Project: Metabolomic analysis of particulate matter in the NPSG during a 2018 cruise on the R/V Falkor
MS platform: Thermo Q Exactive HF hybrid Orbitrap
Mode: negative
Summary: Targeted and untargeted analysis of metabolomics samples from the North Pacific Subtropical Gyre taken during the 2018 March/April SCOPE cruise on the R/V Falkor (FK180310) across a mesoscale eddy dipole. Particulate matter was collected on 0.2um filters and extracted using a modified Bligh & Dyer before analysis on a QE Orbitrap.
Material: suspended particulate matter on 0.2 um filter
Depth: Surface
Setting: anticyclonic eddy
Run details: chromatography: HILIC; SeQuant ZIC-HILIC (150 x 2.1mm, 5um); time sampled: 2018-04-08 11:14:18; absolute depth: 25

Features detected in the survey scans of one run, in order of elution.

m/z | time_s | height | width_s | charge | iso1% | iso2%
200.173 | 358 | 1.5e5 | 40 | - | - | -
127.075 | 358 | 1.5e5 | 21 | - | - | -
471.943 | 358 | 1.4e5 | 11 | - | - | -
61.006 | 358 | 1.3e5 | 10 | - | - | -
125.899 | 358 | 1.2e5 | 24 | - | - | -
98.024 | 359 | 2.6e5 | 6 | - | - | -
150.055 | 359 | 1.2e5 | 16 | - | - | -
82.029 | 360 | 4.6e5 | 13 | - | - | -
65.997 | 360 | 3.1e5 | 22 | - | - | -
227.327 | 360 | 1.9e5 | 23 | - | - | -
205.159 | 360 | 1.2e5 | 13 | - | - | -
153.091 | 360 | 9.5e4 | 7 | - | - | -
151.039 | 361 | 1.0e5 | 26 | - | - | -
139.016 | 362 | 2.4e5 | 17 | - | - | -
124.998 | 362 | 1.8e5 | 23 | - | - | -
405.213 | 362 | 1.5e5 | 51 | - | - | -
247.082 | 362 | 1.1e5 | 8 | - | - | -
71.013 | 362 | 1.1e5 | 24 | - | - | -
96.008 | 363 | 1.3e5 | 8 | - | - | -
65.013 | 363 | 4.7e5 | 14 | - | - | -
92.024 | 363 | 4.4e5 | 8 | - | - | -
124.051 | 363 | 1.6e5 | 9 | - | - | -
293.161 | 363 | 1.2e5 | 12 | - | - | -
60.869 | 364 | 4.4e5 | 4 | - | - | -
275.150 | 364 | 2.2e5 | 69 | - | - | -
287.150 | 364 | 1.2e5 | 28 | - | - | -
325.184 | 364 | 1.0e5 | 12 | - | - | -
146.071 | 364 | 1.0e5 | 5 | - | - | -
126.997 | 365 | 6.2e5 | 28 | - | - | -
127.039 | 365 | 3.7e5 | 156 | - | - | -
118.040 | 365 | 2.7e5 | 18 | - | - | -
111.019 | 365 | 1.6e5 | 27 | - | - | -
319.140 | 365 | 1.3e5 | 29 | - | - | -
199.061 | 365 | 8.6e4 | 13 | - | - | -
105.935 | 365 | 8.5e4 | 6 | - | - | -
134.981 | 365 | 8.5e4 | 7 | - | - | -
82.040 | 367 | 5.1e5 | 4 | - | - | -
68.013 | 367 | 3.8e5 | 13 | - | - | -
171.067 | 367 | 3.1e5 | 9 | - | - | -
122.035 | 367 | 2.2e5 | 10 | - | - | -
133.051 | 367 | 2.0e5 | 13 | - | - | -
231.124 | 367 | 1.3e5 | 76 | - | - | -
158.007 | 367 | 1.2e5 | 15 | - | - | -
216.095 | 367 | 1.2e5 | 8 | - | - | -
60.016 | 367 | 1.1e5 | 9 | - | - | -
137.035 | 367 | 1.1e5 | 10 | - | - | -
60.957 | 368 | 3.3e5 | 18 | - | - | -
81.045 | 368 | 3.0e5 | 8 | - | - | -
257.103 | 368 | 2.4e5 | 56 | - | - | -
93.008 | 368 | 1.5e5 | 18 | - | - | -
99.019 | 368 | 1.5e5 | 17 | - | - | -
311.169 | 368 | 1.2e5 | 18 | - | - | -
199.133 | 369 | 1.8e5 | 6 | - | - | -
61.005 | 369 | 1.5e5 | 6 | - | - | -
122.060 | 369 | 1.0e5 | 11 | - | - | -
61.010 | 371 | 1.6e5 | 5 | - | - | -
129.018 | 372 | 4.2e5 | 286 | - | - | -
135.944 | 372 | 3.2e5 | 227 | - | - | -
60.979 | 372 | 1.7e5 | 10 | - | - | -
194.905 | 372 | 8.8e4 | 9 | - | - | -
287.114 | 373 | 1.8e5 | 111 | - | - | -
329.161 | 373 | 1.3e5 | 25 | - | - | -
153.091 | 373 | 9.5e4 | 10 | - | - | -
213.113 | 373 | 8.5e4 | 17 | - | - | -
127.075 | 373 | 1.1e5 | 30 | - | - | -
133.984 | 373 | 8.4e4 | 6 | - | - | -
121.065 | 374 | 1.0e5 | 8 | - | - | -
113.060 | 375 | 2.2e5 | 74 | - | - | -
61.027 | 375 | 2.0e5 | 12 | - | - | -
562.875 | 375 | 1.9e5 | 32 | - | - | -
249.098 | 375 | 1.4e5 | 62 | - | - | -
72.008 | 375 | 9.8e4 | 11 | - | - | -
293.161 | 375 | 9.8e4 | 7 | - | - | -
105.935 | 375 | 7.8e4 | 7 | - | - | -
299.114 | 376 | 1.1e5 | 12 | - | - | -
60.957 | 377 | 2.8e5 | 30 | - | - | -
166.050 | 377 | 1.4e5 | 27 | - | - | -
290.133 | 378 | 1.2e5 | 9 | - | - | -
60.869 | 379 | 5.0e5 | 15 | - | - | -
61.018 | 379 | 2.7e5 | 11 | - | - | -
83.049 | 379 | 1.8e5 | 98 | - | - | -
60.016 | 379 | 1.2e5 | 5 | - | - | -
189.113 | 380 | 1.1e5 | 16 | - | - | -
215.129 | 380 | 1.0e5 | 5 | - | - | -
145.086 | 380 | 8.1e4 | 9 | - | - | -
228.932 | 381 | 7.0e5 | 4 | - | - | -
166.957 | 381 | 5.1e5 | 5 | - | - | -
120.056 | 381 | 4.9e5 | 5 | - | - | -
105.045 | 381 | 4.9e5 | 8 | - | - | -
148.051 | 381 | 4.9e5 | 4 | - | - | -
121.051 | 381 | 4.8e5 | 7 | - | - | -
130.040 | 381 | 4.3e5 | 5 | - | - | -
188.939 | 381 | 4.2e5 | 5 | - | - | -
136.051 | 381 | 4.2e5 | 10 | - | - | -
157.051 | 381 | 4.1e5 | 8 | - | - | -
131.035 | 381 | 3.9e5 | 10 | - | - | -
134.035 | 381 | 3.5e5 | 4 | - | - | -
171.066 | 381 | 3.1e5 | 16 | - | - | -
133.051 | 381 | 2.9e5 | 11 | - | - | -
124.051 | 381 | 2.6e5 | 13 | - | - | -
186.078 | 381 | 2.6e5 | 10 | - | - | -
162.067 | 381 | 2.4e5 | 12 | - | - | -
122.035 | 381 | 2.3e5 | 14 | - | - | -
93.008 | 381 | 2.0e5 | 9 | - | - | -
61.010 | 381 | 1.7e5 | 10 | - | - | -
96.969 | 381 | 1.7e5 | 13 | - | - | -
144.056 | 381 | 1.6e5 | 8 | - | - | -
227.326 | 381 | 1.6e5 | 8 | - | - | -
121.040 | 381 | 1.5e5 | 7 | - | - | -
138.066 | 381 | 1.5e5 | 13 | - | - | -
301.166 | 381 | 1.4e5 | 13 | - | - | -
144.974 | 381 | 1.3e5 | 21 | - | - | -
183.066 | 381 | 1.3e5 | 11 | - | - | -
199.061 | 381 | 1.2e5 | 10 | - | - | -
405.213 | 381 | 9.9e4 | 10 | - | - | -
174.048 | 381 | 8.9e4 | 9 | - | - | -
118.040 | 382 | 3.6e5 | 7 | - | - | -
150.066 | 382 | 3.1e5 | 11 | - | - | -
163.062 | 382 | 3.1e5 | 12 | - | - | -
146.071 | 382 | 1.6e5 | 8 | - | - | -
90.009 | 382 | 1.6e5 | 8 | - | - | -
261.098 | 382 | 1.3e5 | 82 | - | - | -
150.055 | 382 | 1.1e5 | 9 | - | - | -
285.135 | 382 | 1.1e5 | 5 | - | - | -
111.044 | 383 | 1.6e5 | 145 | - | - | -
63.999 | 383 | 1.3e5 | 5 | - | - | -
317.124 | 383 | 1.2e5 | 6 | - | - | -
112.985 | 383 | 9.8e4 | 10 | - | - | -
60.869 | 383 | 4.5e5 | 5 | - | - | -
263.114 | 383 | 2.9e5 | 38 | - | - | -
60.974 | 383 | 1.8e5 | 46 | - | - | -
136.039 | 383 | 1.2e5 | 18 | - | - | -
100.039 | 383 | 1.1e5 | 7 | - | - | -
65.997 | 384 | 2.4e5 | 7 | - | - | -
96.008 | 384 | 1.5e5 | 35 | - | - | -
169.086 | 384 | 9.2e4 | 10 | - | - | -
154.946 | 385 | 2.5e5 | 16 | - | - | -
247.082 | 385 | 1.5e5 | 21 | - | - | -
199.097 | 385 | 1.3e5 | 33 | - | - | -
373.187 | 385 | 1.1e5 | 21 | - | - | -
135.970 | 386 | 5.4e5 | 136 | - | - | -
61.002 | 386 | 2.7e5 | 15 | - | - | -
95.024 | 386 | 2.3e5 | 9 | - | - | -
191.092 | 386 | 1.4e5 | 66 | - | - | -
346.872 | 388 | 1.0e5 | 5 | - | - | -
194.905 | 388 | 9.5e4 | 11 | - | - | -
235.082 | 389 | 2.0e5 | 15 | - | - | -
60.869 | 390 | 6.4e5 | 18 | - | - | -
375.203 | 390 | 1.8e5 | 15 | - | - | -
233.103 | 391 | 3.4e5 | 135 | - | - | -
227.329 | 391 | 2.1e5 | 24 | - | - | -
125.899 | 391 | 1.0e5 | 20 | - | - | -
119.034 | 392 | 1.2e5 | 10 | - | - | -
299.150 | 392 | 1.1e5 | 14 | - | - | -
158.007 | 392 | 1.1e5 | 16 | - | - | -
255.124 | 392 | 9.9e4 | 10 | - | - | -
72.008 | 392 | 8.5e4 | 9 | - | - | -
172.957 | 393 | 4.7e5 | 107 | - | - | -
113.034 | 393 | 9.8e4 | 9 | - | - | -
115.003 | 393 | 8.1e4 | 9 | - | - | -
129.018 | 393 | 3.7e5 | 74 | - | - | -
139.016 | 393 | 1.4e5 | 26 | - | - | -
311.169 | 393 | 1.1e5 | 33 | - | - | -
85.028 | 394 | 3.0e5 | 142 | - | - | -
238.948 | 394 | 1.4e5 | 7 | - | - | -
277.166 | 394 | 1.3e5 | 8 | - | - | -
151.039 | 394 | 1.2e5 | 10 | - | - | -
102.055 | 395 | 1.1e5 | 10 | - | - | -
61.017 | 396 | 6.7e5 | 12 | - | - | -
140.965 | 396 | 5.5e5 | 113 | - | - | -
110.035 | 396 | 1.4e5 | 4 | - | - | -
133.984 | 396 | 1.4e5 | 16 | - | - | -
150.055 | 396 | 1.1e5 | 6 | - | - | -
363.166 | 397 | 1.2e5 | 13 | - | - | -
405.213 | 397 | 1.0e5 | 12 | - | - | -
227.202 | 398 | 1.2e5 | 9 | - | - | -
61.002 | 399 | 4.1e5 | 7 | - | - | -
203.056 | 399 | 2.0e5 | 18 | - | - | -
239.140 | 399 | 9.5e4 | 8 | - | - | -
231.124 | 400 | 1.2e5 | 7 | - | - | -
169.086 | 400 | 1.1e5 | 15 | - | - | -
319.140 | 400 | 8.8e4 | 16 | - | - | -
137.940 | 401 | 1.7e5 | 62 | - | - | -
133.015 | 401 | 1.6e5 | 17 | - | - | -
172.023 | 401 | 1.4e5 | 14 | - | - | -
200.173 | 401 | 1.2e5 | 8 | - | - | -
190.022 | 402 | 1.0e5 | 10 | - | - | -
167.071 | 402 | 8.7e4 | 15 | - | - | -
138.066 | 403 | 1.4e5 | 12 | - | - | -
345.155 | 403 | 1.0e5 | 20 | - | - | -
74.024 | 403 | 1.6e5 | 16 | - | - | -
191.056 | 403 | 1.1e5 | 6 | - | - | -
261.135 | 403 | 1.1e5 | 14 | - | - | -
199.061 | 403 | 8.3e4 | 10 | - | - | -
65.997 | 404 | 2.6e5 | 4 | - | - | -
65.013 | 404 | 2.2e5 | 16 | - | - | -
194.905 | 404 | 1.3e5 | 5 | - | - | -
560.876 | 405 | 3.3e5 | 15 | - | - | -
119.034 | 405 | 1.4e5 | 34 | - | - | -
303.145 | 405 | 1.4e5 | 35 | - | - | -
